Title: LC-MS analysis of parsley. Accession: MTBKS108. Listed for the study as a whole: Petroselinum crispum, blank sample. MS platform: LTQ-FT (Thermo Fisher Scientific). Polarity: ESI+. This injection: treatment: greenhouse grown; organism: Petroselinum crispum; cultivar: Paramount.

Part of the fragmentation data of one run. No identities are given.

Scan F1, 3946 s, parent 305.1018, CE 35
Peak m/z | intensity
203.0878 | 100

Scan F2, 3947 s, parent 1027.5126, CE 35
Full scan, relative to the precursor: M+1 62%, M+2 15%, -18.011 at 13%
Peak m/z | intensity
590.3409 | 19
616.5544 | 3
718.2944 | 2
736.3834 | 88
752.4706 | 4
778.4237 | 6
790.4982 | 6
847.4891 | 10
865.3844 | 100
898.2983 | 54
952.1945 | 3
1009.1384 | 2

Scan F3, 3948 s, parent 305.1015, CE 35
Peak m/z | intensity
203.0660 | 100
287.1654 | 2

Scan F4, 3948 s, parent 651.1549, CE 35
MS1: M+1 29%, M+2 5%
Peak m/z | intensity
271.0656 | 89
272.0679 | 79
404.1219 | 4
433.0750 | 6
434.0920 | 5
447.2783 | 2
476.1585 | 5
502.2107 | 2
519.0831 | 24
520.2015 | 100
566.0010 | 8
597.3814 | 2
616.3063 | 3
634.2568 | 14

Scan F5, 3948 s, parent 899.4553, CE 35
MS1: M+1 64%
Peak m/z | intensity
616.4757 | 10
648.4049 | 14
719.4258 | 13
737.3989 | 100
760.9893 | 2
761.6008 | 3
845.4534 | 8
863.4367 | 7
881.0689 | 3

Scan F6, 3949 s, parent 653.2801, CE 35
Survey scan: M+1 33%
Peak m/z | intensity
249.2014 | 5
271.0551 | 100
272.1838 | 70
273.1643 | 59
433.3163 | 7
441.3132 | 5
490.2930 | 4
507.4112 | 5
519.1801 | 6
521.1076 | 79
539.5051 | 4
565.4366 | 7
567.0980 | 12
593.3650 | 5
612.1303 | 8
623.2820 | 7
628.3696 | 3
635.2376 | 74

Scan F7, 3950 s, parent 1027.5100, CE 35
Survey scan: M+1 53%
Peak m/z | intensity
590.4719 | 17
718.4127 | 2
736.3496 | 83
778.3783 | 8
784.3726 | 2
790.5134 | 3
847.4401 | 9
865.3646 | 100
898.3540 | 51
952.3915 | 4
1009.2908 | 3

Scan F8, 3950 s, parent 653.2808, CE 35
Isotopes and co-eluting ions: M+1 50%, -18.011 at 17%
Peak m/z | intensity
271.0386 | 90
272.0346 | 60
273.1965 | 68
333.2431 | 6
435.1665 | 7
476.1013 | 5
476.9569 | 13
507.2540 | 5
519.1054 | 20
520.2202 | 31
521.2175 | 100
560.2763 | 7
567.1098 | 8
581.6992 | 5
617.3298 | 15
621.2196 | 7
635.3156 | 53
643.7642 | 5

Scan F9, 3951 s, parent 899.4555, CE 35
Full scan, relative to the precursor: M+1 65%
Peak m/z | intensity
616.3389 | 11
648.3491 | 21
702.2532 | 3
719.4311 | 8
737.3594 | 100
761.4217 | 3
779.5162 | 3
845.2890 | 5
863.3156 | 6

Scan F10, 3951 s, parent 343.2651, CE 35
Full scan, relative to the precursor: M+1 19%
Peak m/z | intensity
240.2219 | 4
269.2482 | 2
307.2612 | 4
314.3134 | 3
315.2989 | 2
325.2343 | 100

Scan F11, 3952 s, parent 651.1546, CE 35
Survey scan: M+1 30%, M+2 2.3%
Peak m/z | intensity
271.0343 | 100
272.2083 | 96
314.1899 | 2
404.1752 | 4
434.1403 | 4
476.2328 | 4
519.4066 | 36
520.1415 | 84
565.2548 | 9
565.9694 | 11
608.0810 | 2
616.2838 | 6
634.1619 | 18

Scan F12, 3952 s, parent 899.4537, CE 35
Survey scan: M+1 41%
Peak m/z | intensity
616.4472 | 11
648.3084 | 18
719.3506 | 11
737.4169 | 100
761.3846 | 4
845.3910 | 8
863.2813 | 6
